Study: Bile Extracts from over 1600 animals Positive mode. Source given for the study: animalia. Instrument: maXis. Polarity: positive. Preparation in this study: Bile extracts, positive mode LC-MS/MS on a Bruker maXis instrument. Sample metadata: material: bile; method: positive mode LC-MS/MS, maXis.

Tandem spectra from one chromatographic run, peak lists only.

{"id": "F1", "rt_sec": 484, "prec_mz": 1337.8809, "ms2": [[366.139, 1000], [204.085, 432], [367.136, 212], [186.073, 167], [366.079, 101], [205.087, 87], [630.630, 72], [632.581, 55], [186.039, 43], [168.066, 43]]}

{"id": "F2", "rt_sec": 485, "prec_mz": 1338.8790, "ms2": [[366.138, 1000], [204.084, 519], [367.140, 208], [186.069, 126], [205.089, 116], [204.050, 87], [630.607, 62], [366.062, 47], [126.051, 46], [1320.844, 40]]}

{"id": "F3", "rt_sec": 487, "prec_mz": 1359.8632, "ms2": [[366.136, 1000], [204.084, 367], [367.137, 182], [186.073, 141], [204.040, 58], [368.147, 56], [1359.866, 41]]}

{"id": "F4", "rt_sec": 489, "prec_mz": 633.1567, "ms2": [[226.953, 1000], [226.925, 578], [158.959, 541], [236.127, 443], [206.107, 410], [161.021, 324], [264.246, 312], [152.067, 295], [228.148, 295], [226.880, 291]]}

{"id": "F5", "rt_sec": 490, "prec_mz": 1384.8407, "ms2": [[204.083, 1000], [366.136, 490], [186.071, 185], [205.090, 163], [292.097, 146], [548.495, 74], [548.531, 66], [310.114, 58], [222.092, 55], [728.584, 52]]}

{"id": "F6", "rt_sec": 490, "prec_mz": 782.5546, "ms2": [[184.071, 1000], [264.265, 635], [146.980, 253], [712.224, 233], [265.271, 159], [388.120, 150], [730.248, 123], [185.077, 102], [314.087, 102], [168.070, 98]]}

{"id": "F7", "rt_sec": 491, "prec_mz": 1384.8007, "ms2": [[204.083, 1000], [366.141, 367], [548.540, 229], [292.101, 203], [186.078, 146], [205.087, 132], [274.086, 125], [710.596, 109], [138.052, 107], [226.949, 105]]}

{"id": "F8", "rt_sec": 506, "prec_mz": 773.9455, "ms2": [[204.082, 1000], [264.268, 652], [274.089, 623], [548.541, 422], [186.073, 402], [366.139, 354], [549.535, 188], [126.048, 181], [184.073, 170], [144.063, 169]]}

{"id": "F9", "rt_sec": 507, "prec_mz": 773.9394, "ms2": [[204.085, 1000], [264.265, 494], [186.071, 444], [274.086, 417], [184.071, 417], [366.140, 386], [548.535, 268], [126.053, 201], [226.948, 196], [282.282, 147]]}

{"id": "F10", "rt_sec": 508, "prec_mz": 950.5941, "ms2": [[950.596, 1000], [200.949, 148], [226.947, 126], [948.638, 69], [614.806, 64], [336.927, 64], [948.577, 62], [404.890, 60], [237.107, 52], [830.661, 44]]}

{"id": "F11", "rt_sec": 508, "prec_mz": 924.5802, "ms2": [[924.579, 1000], [848.660, 391], [226.944, 216], [922.000, 199], [174.951, 131], [378.895, 121], [922.605, 118], [848.575, 90], [849.667, 86], [923.013, 84]]}

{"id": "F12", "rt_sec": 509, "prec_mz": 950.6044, "ms2": [[950.594, 1000], [226.950, 221], [200.951, 180], [270.971, 125], [362.932, 96], [336.928, 88], [134.998, 74], [948.531, 67], [404.904, 66], [614.816, 65]]}

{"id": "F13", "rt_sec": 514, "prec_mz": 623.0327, "ms2": [[623.036, 1000], [540.007, 893], [558.021, 485], [477.990, 398], [455.982, 280], [475.992, 275], [393.968, 238], [226.952, 181], [200.950, 168], [415.980, 164]]}

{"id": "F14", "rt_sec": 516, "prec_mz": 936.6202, "ms2": [[934.593, 1000], [936.614, 867], [226.944, 419], [305.981, 152], [200.948, 150], [388.858, 148], [471.241, 133], [158.965, 131], [430.919, 128], [336.933, 123]]}

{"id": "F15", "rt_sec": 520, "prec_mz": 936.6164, "ms2": [[934.605, 1000], [936.630, 675], [226.954, 348], [200.950, 157], [327.001, 143], [185.034, 138], [815.667, 133], [532.844, 122], [394.877, 115], [514.848, 115]]}

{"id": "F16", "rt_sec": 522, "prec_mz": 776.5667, "ms2": [[776.559, 1000], [264.266, 280], [204.085, 255], [200.953, 160], [184.073, 142], [368.886, 135], [226.951, 102], [186.082, 81], [216.928, 73], [274.091, 71]]}

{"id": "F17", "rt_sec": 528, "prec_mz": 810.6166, "ms2": [[184.072, 1000], [200.951, 213], [146.981, 149], [627.538, 109], [336.921, 106], [226.952, 92], [605.566, 88], [270.966, 85], [264.265, 77], [158.958, 72]]}

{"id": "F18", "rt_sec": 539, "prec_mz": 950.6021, "ms2": [[950.598, 1000], [226.954, 251], [200.952, 206], [270.977, 115], [336.920, 111], [158.963, 106], [216.926, 89], [286.963, 87], [948.620, 86], [830.630, 81]]}

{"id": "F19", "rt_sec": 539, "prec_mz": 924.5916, "ms2": [[924.587, 1000], [226.951, 207], [848.657, 155], [922.599, 133], [216.918, 110], [200.955, 104], [922.547, 93], [922.003, 82], [378.920, 77], [310.929, 72]]}

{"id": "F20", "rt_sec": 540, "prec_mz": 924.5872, "ms2": [[924.580, 1000], [226.949, 388], [922.003, 239], [848.660, 228], [378.910, 159], [310.935, 135], [922.583, 124], [805.640, 112], [200.951, 105], [362.927, 84]]}

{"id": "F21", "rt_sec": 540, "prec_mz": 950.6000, "ms2": [[950.601, 1000], [226.950, 369], [200.956, 170], [336.927, 126], [270.978, 126], [404.877, 101], [948.611, 74], [472.909, 71], [320.864, 70], [623.491, 64]]}

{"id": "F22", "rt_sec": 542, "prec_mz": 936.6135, "ms2": [[936.617, 1000], [934.582, 375], [200.951, 275], [226.942, 240], [135.007, 118], [362.933, 113], [158.961, 102], [336.922, 99], [430.897, 93], [294.947, 92]]}

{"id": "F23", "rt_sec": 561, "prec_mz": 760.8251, "ms2": [[226.950, 1000], [216.915, 425], [184.069, 278], [200.948, 246], [158.958, 236], [218.912, 145], [184.044, 125], [420.879, 124], [227.957, 107], [352.883, 74]]}

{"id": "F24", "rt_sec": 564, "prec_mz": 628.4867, "ms2": [[560.500, 1000], [561.502, 467], [226.950, 285], [158.959, 166], [562.506, 149], [216.921, 103], [561.388, 90], [200.940, 75], [188.998, 49], [135.005, 47]]}

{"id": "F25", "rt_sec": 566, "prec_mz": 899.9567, "ms2": [[226.949, 1000], [822.638, 155], [560.511, 147], [430.912, 133], [216.920, 127], [352.895, 111], [158.958, 94], [422.889, 89], [558.861, 81], [420.888, 75]]}

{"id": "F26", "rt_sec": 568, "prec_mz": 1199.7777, "ms2": [[1199.777, 1000], [1197.773, 152], [1197.671, 35], [355.063, 25], [1197.600, 19], [167.117, 18], [232.908, 17], [892.486, 17], [675.195, 16], [299.062, 15]]}

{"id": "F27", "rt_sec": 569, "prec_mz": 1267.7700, "ms2": [[1199.776, 1000], [1200.785, 899], [1201.774, 307], [1267.778, 106], [1202.775, 104], [1200.598, 89], [1200.511, 77], [571.198, 57], [1202.712, 55], [232.905, 49]]}

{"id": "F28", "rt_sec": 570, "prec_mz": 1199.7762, "ms2": [[1199.779, 1000], [1197.749, 53], [226.949, 34], [164.924, 23], [1197.664, 21], [299.063, 21], [164.909, 20], [226.907, 18], [239.095, 18], [370.109, 15]]}

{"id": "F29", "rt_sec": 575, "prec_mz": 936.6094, "ms2": [[936.619, 1000], [226.946, 370], [362.922, 191], [934.578, 180], [216.918, 158], [336.931, 108], [304.992, 93], [326.892, 91], [430.911, 73], [472.900, 69]]}

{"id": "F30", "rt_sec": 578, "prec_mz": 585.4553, "ms2": [[585.453, 1000], [226.955, 125], [176.060, 103], [135.002, 81], [200.950, 72], [529.397, 59], [244.989, 53], [282.251, 50], [177.013, 49], [244.821, 48]]}

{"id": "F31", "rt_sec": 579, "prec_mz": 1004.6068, "ms2": [[164.917, 1000], [936.589, 375], [226.948, 359], [937.610, 190], [938.624, 155], [362.930, 119], [294.930, 96], [430.906, 95], [934.608, 93], [200.951, 82]]}

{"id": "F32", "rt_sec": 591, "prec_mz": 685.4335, "ms2": [[685.434, 1000]]}

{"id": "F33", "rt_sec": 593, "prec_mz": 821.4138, "ms2": [[685.439, 1000], [686.428, 346], [226.949, 245], [216.919, 175], [158.962, 117], [687.452, 75], [200.938, 58], [243.940, 49], [344.862, 47], [218.920, 46]]}

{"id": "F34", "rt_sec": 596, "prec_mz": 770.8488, "ms2": [[226.949, 1000], [158.961, 188], [362.923, 146], [294.937, 119], [430.907, 91], [216.917, 69]]}

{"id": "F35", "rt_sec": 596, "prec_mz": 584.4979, "ms2": [[302.242, 1000], [303.245, 264], [158.961, 136], [302.201, 126], [304.255, 86], [226.953, 77], [243.942, 70], [175.023, 50], [200.971, 42]]}

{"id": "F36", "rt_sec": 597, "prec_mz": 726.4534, "ms2": [[685.433, 1000], [686.438, 453], [687.436, 104]]}

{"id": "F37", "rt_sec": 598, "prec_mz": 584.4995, "ms2": [[302.241, 1000], [303.246, 191], [176.061, 149], [226.946, 147], [135.001, 92], [584.498, 81], [175.032, 78], [158.953, 63], [109.100, 41], [134.006, 41]]}

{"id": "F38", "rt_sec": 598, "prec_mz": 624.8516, "ms2": [[622.032, 1000], [226.948, 563], [216.923, 313], [623.019, 207], [158.967, 182], [540.017, 165], [218.919, 151], [621.947, 122], [340.348, 104], [311.293, 95]]}

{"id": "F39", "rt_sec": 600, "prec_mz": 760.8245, "ms2": [[226.950, 1000], [216.921, 683], [200.953, 258], [218.915, 157], [158.960, 142], [184.067, 114], [270.977, 108], [352.874, 104], [362.928, 101], [352.904, 71]]}

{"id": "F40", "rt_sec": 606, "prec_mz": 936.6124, "ms2": [[936.623, 1000], [226.948, 565], [362.924, 294], [270.977, 128], [934.604, 109], [394.876, 105], [430.886, 102], [256.966, 79], [294.926, 75], [158.964, 69]]}

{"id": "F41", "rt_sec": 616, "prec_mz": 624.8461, "ms2": [[622.029, 1000], [226.952, 461], [216.922, 291], [540.011, 210], [623.028, 199], [158.959, 132], [200.955, 121], [218.916, 115], [477.997, 108], [340.353, 89]]}

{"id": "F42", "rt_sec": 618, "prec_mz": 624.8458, "ms2": [[622.028, 1000], [226.949, 473], [216.918, 346], [539.999, 260], [623.031, 226], [158.959, 202], [226.909, 119], [558.021, 118], [200.945, 111], [218.915, 100]]}

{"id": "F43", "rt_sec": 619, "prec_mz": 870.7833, "ms2": [[226.946, 1000], [362.927, 273], [812.774, 166], [270.982, 133], [200.950, 127], [216.918, 97], [566.890, 87], [472.898, 85], [404.898, 82], [175.026, 71]]}

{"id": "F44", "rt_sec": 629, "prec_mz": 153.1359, "ms2": [[153.135, 1000], [98.077, 161], [125.099, 94], [96.075, 93], [136.093, 82], [97.071, 55], [107.082, 52]]}

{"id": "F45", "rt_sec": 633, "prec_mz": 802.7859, "ms2": [[226.951, 1000], [158.963, 333], [270.978, 178], [200.945, 174], [336.939, 167], [362.936, 150], [294.936, 148], [430.896, 78], [326.872, 77], [338.963, 72]]}

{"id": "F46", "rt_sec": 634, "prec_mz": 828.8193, "ms2": [[226.948, 1000], [158.962, 240], [216.920, 236], [352.890, 217], [420.881, 167], [362.914, 154], [200.954, 99], [826.735, 88], [312.050, 83], [826.773, 82]]}

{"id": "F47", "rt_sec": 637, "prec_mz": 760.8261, "ms2": [[226.951, 1000], [216.919, 394], [158.959, 230], [218.919, 172], [200.951, 151], [184.065, 122], [352.902, 119], [294.936, 105], [664.023, 83], [420.889, 82]]}

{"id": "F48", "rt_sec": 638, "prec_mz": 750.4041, "ms2": [[709.380, 1000], [710.386, 442], [711.381, 433], [226.947, 183], [270.971, 122], [709.279, 112], [712.374, 101], [158.958, 43], [693.359, 41]]}

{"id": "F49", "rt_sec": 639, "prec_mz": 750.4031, "ms2": [[709.376, 1000], [711.381, 644], [710.384, 473], [712.379, 154], [226.952, 128], [134.996, 44], [216.922, 44]]}

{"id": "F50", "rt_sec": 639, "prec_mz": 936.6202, "ms2": [[936.625, 1000], [226.949, 627], [430.916, 138], [200.947, 137], [362.926, 131], [158.958, 123], [498.908, 104], [528.842, 92], [270.991, 87], [294.940, 86]]}

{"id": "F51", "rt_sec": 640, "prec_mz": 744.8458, "ms2": [[200.949, 1000], [226.949, 431], [270.978, 421], [336.927, 290], [134.997, 240], [158.959, 147], [336.892, 110], [269.989, 94], [404.915, 84], [357.265, 68]]}

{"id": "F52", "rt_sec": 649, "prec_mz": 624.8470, "ms2": [[622.027, 1000], [226.951, 495], [216.920, 387], [158.961, 227], [623.035, 209], [540.008, 155], [200.946, 150], [218.915, 91], [393.978, 86], [621.911, 78]]}

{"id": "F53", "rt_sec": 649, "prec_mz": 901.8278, "ms2": [[226.948, 1000], [430.910, 217], [362.915, 188], [294.936, 169], [158.959, 135], [882.817, 114], [200.953, 113], [270.962, 91], [216.921, 82], [883.841, 79]]}

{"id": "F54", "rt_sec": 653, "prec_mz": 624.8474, "ms2": [[622.029, 1000], [226.951, 386], [216.916, 368], [540.007, 318], [158.959, 263], [623.016, 209], [218.920, 115], [200.953, 101], [413.972, 80], [558.019, 65]]}

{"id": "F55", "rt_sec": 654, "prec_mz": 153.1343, "ms2": [[153.136, 1000], [96.077, 111], [100.086, 59], [125.103, 51], [111.084, 45], [99.073, 41]]}

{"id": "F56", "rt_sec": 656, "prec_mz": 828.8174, "ms2": [[226.950, 1000], [216.922, 248], [158.959, 241], [362.923, 172], [352.904, 136], [420.891, 127], [200.950, 111], [294.934, 95], [284.875, 77], [352.855, 73]]}

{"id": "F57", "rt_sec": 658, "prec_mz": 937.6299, "ms2": [[226.951, 1000], [937.621, 354], [362.928, 289], [294.934, 214], [158.959, 174], [430.922, 154], [498.873, 114], [177.049, 86], [934.619, 73], [394.878, 72]]}

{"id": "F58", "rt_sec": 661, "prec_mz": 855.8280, "ms2": [[226.951, 1000], [243.938, 144], [158.962, 131], [447.897, 117], [379.905, 98], [430.907, 85], [227.961, 76], [158.947, 76], [175.959, 74], [312.037, 70]]}

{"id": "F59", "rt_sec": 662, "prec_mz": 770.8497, "ms2": [[226.950, 1000], [158.964, 175], [362.923, 145], [430.910, 73], [294.936, 64]]}

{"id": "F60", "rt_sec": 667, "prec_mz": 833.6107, "ms2": [[226.949, 1000], [833.602, 986], [362.925, 234], [158.960, 222], [218.927, 159], [270.978, 151], [802.590, 143], [294.945, 131], [801.571, 124], [759.568, 115]]}

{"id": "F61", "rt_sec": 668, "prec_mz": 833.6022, "ms2": [[833.600, 1000], [226.950, 868], [158.961, 216], [801.566, 206], [362.927, 182], [802.583, 161], [200.941, 142], [759.584, 140], [135.003, 135], [243.065, 130]]}

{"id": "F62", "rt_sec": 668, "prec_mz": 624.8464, "ms2": [[622.030, 1000], [226.950, 278], [540.002, 183], [623.029, 158], [158.958, 146], [216.925, 143], [200.947, 123], [558.017, 112], [477.999, 91], [218.913, 79]]}

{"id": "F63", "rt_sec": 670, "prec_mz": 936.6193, "ms2": [[226.947, 1000], [936.625, 687], [362.924, 404], [430.908, 343], [270.980, 191], [294.944, 133], [158.959, 111], [932.714, 89], [934.572, 87], [200.953, 86]]}

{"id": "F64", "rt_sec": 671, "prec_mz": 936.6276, "ms2": [[226.951, 1000], [936.621, 485], [362.925, 247], [158.963, 193], [430.906, 187], [362.899, 121], [934.618, 92], [816.656, 73], [932.769, 73], [270.974, 63]]}

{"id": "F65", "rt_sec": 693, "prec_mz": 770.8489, "ms2": [[226.949, 1000], [362.924, 211], [158.961, 186], [430.915, 81], [227.949, 59], [706.620, 43], [294.934, 43]]}

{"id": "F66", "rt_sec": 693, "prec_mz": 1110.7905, "ms2": [[226.948, 1000], [430.913, 729], [362.920, 606], [566.880, 400], [634.866, 332], [498.878, 249], [498.911, 182], [294.938, 115], [294.903, 113], [200.937, 106]]}

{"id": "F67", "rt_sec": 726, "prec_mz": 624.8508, "ms2": [[622.029, 1000], [226.950, 218], [216.922, 210], [623.039, 204], [158.963, 195], [200.950, 173], [477.989, 101], [539.989, 86], [135.003, 60], [621.871, 60]]}

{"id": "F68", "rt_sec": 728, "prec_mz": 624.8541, "ms2": [[622.038, 1000], [226.951, 340], [158.963, 285], [623.038, 260], [200.955, 230], [540.010, 214], [216.924, 168], [477.995, 142], [413.982, 77], [393.970, 70]]}

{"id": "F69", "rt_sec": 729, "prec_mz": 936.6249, "ms2": [[936.622, 1000], [226.950, 508], [200.946, 227], [362.931, 188], [158.956, 183], [430.917, 168], [934.610, 139], [816.671, 107], [934.542, 105], [394.895, 88]]}

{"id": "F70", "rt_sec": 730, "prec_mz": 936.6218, "ms2": [[936.621, 1000], [226.952, 303], [934.593, 197], [430.913, 86], [158.958, 84], [336.925, 81], [200.953, 80], [362.907, 75], [286.985, 51], [362.931, 51]]}

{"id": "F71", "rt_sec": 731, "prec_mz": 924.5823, "ms2": [[924.585, 1000], [226.950, 585], [922.605, 178], [848.661, 148], [362.929, 134], [804.635, 133], [200.946, 129], [378.912, 127], [379.917, 118], [430.921, 104]]}

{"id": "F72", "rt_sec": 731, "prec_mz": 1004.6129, "ms2": [[164.915, 1000], [936.626, 611], [226.950, 537], [937.632, 277], [938.638, 207], [938.607, 182], [430.919, 158], [939.621, 113], [362.915, 109], [934.606, 109]]}

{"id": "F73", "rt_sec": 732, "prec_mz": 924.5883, "ms2": [[226.951, 1000], [924.585, 633], [158.962, 262], [378.916, 222], [310.930, 197], [362.923, 166], [430.909, 163], [514.885, 154], [848.659, 152], [922.597, 132]]}

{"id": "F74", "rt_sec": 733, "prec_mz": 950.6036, "ms2": [[226.951, 1000], [336.926, 539], [200.945, 375], [404.910, 365], [950.602, 285], [472.896, 160], [158.965, 125], [420.883, 124], [540.885, 121], [430.922, 117]]}

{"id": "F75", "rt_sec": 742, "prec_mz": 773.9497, "ms2": [[204.085, 1000], [186.073, 528], [264.263, 503], [274.091, 495], [366.137, 428], [292.101, 227], [548.533, 218], [144.061, 118], [187.076, 113], [549.534, 113]]}

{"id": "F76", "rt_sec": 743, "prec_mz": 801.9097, "ms2": [[366.137, 1000], [204.082, 854], [186.075, 794], [264.267, 702], [420.056, 685], [379.027, 351], [422.054, 281], [548.538, 279], [144.066, 215], [226.949, 214]]}

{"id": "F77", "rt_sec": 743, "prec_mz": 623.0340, "ms2": [[623.032, 1000], [540.009, 802], [477.988, 388], [558.018, 341], [475.997, 283], [393.972, 218], [415.975, 153], [541.013, 128], [455.975, 124], [413.981, 114]]}

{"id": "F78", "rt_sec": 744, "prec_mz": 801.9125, "ms2": [[366.139, 1000], [204.084, 982], [420.065, 638], [264.266, 615], [186.071, 425], [548.537, 379], [422.056, 312], [379.035, 279], [265.274, 234], [138.053, 151]]}

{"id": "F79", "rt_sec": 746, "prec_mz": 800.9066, "ms2": [[366.139, 1000], [264.266, 925], [420.055, 744], [204.080, 706], [186.072, 668], [379.031, 487], [138.049, 278], [265.267, 210], [548.548, 210], [421.058, 203]]}

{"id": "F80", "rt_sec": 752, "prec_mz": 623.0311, "ms2": [[540.005, 1000], [623.030, 825], [477.989, 369], [558.016, 285], [475.991, 242], [455.985, 228], [413.978, 197], [393.970, 179], [331.950, 174], [415.975, 146]]}

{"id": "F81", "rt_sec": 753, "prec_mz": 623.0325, "ms2": [[540.003, 1000], [623.034, 897], [477.988, 372], [558.018, 353], [393.968, 257], [475.992, 248], [413.978, 218], [541.007, 192], [455.982, 184], [415.971, 172]]}

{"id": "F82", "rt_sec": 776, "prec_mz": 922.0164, "ms2": [[922.019, 1000], [301.149, 63], [677.979, 46], [134.998, 42], [760.764, 37]]}

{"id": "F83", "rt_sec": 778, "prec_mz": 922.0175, "ms2": [[922.022, 1000], [677.957, 47], [609.544, 36], [790.003, 35], [644.020, 34], [620.057, 33]]}

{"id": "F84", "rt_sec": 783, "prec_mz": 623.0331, "ms2": [[540.008, 1000], [623.033, 861], [477.991, 424], [558.016, 313], [475.992, 220], [393.970, 217], [455.984, 183], [415.966, 160], [331.953, 148], [541.011, 124]]}

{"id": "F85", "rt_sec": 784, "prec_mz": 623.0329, "ms2": [[540.007, 1000], [623.032, 908], [477.989, 399], [558.018, 317], [475.992, 235], [393.969, 230], [455.986, 230], [413.976, 169], [415.972, 157], [541.011, 141]]}

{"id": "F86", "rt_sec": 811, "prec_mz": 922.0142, "ms2": [[922.016, 1000], [622.034, 40], [790.006, 36], [302.142, 33], [789.915, 31], [774.008, 31], [585.886, 29], [546.951, 28]]}

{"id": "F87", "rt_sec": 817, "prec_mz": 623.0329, "ms2": [[540.007, 1000], [623.032, 942], [477.988, 420], [558.018, 355], [393.969, 244], [475.994, 241], [455.988, 210], [413.976, 146], [415.970, 141], [331.953, 126]]}
